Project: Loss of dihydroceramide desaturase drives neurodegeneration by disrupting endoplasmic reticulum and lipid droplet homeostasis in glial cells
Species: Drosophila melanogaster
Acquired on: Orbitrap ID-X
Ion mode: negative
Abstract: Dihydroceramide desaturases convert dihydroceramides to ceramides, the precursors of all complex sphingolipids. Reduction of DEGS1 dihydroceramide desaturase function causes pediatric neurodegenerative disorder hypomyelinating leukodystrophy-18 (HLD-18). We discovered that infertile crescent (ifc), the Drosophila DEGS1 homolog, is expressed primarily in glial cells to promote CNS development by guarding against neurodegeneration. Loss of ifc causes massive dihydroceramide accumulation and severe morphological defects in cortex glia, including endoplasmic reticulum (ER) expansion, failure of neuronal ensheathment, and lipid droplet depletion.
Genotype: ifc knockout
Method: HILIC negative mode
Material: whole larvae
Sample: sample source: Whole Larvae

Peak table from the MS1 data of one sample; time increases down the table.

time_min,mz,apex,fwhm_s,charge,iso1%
1.21,192.034,2.2e4,3,-,-
1.21,150.056,2.2e4,3,-,-
1.21,120.057,1.8e4,7,-,-
1.21,148.052,1.3e4,4,-,-
1.21,116.934,1.3e4,5,-,-
1.21,158.036,1.2e4,7,-,-
1.21,433.114,1.4e5,2,1,20
1.21,222.044,1.3e5,2,-,-
1.21,227.129,5.2e4,3,-,-
1.21,378.178,4.9e4,2,-,-
1.21,188.093,4.2e4,3,-,-
1.21,270.110,3.1e4,2,-,-
1.21,319.133,2.4e4,2,-,-
1.21,163.061,1.9e4,3,-,-
1.21,412.162,1.6e4,2,-,-
1.21,146.025,1.5e4,3,-,-
1.21,288.157,1.3e4,2,-,-
1.22,115.040,1.6e5,2,-,-
1.22,254.698,1.4e5,1,-,-
1.22,355.096,1.2e5,2,1,20
1.22,556.326,9.8e4,2,1,28
1.22,217.119,9.6e4,2,-,-
1.22,213.125,6.6e4,2,-,-
1.22,169.075,6.0e4,2,-,-
1.22,134.047,5.3e4,3,-,-
1.22,400.220,4.9e4,2,-,-
1.22,580.326,3.9e4,2,-,-
1.22,344.035,3.5e4,2,-,-
1.22,157.052,3.4e4,6,-,-
1.22,204.096,2.9e4,3,-,-
1.22,840.337,2.7e4,2,3,129
1.22,202.051,2.5e4,2,-,-
1.22,168.067,2.3e4,2,-,-
1.22,226.054,2.2e4,2,-,-
1.22,247.155,2.2e4,2,-,-
1.22,176.039,1.9e4,2,-,-
1.22,259.192,1.8e4,2,-,-
1.22,225.113,1.8e4,2,-,-
1.22,161.045,1.7e4,4,-,-
1.22,201.071,1.5e4,2,-,-
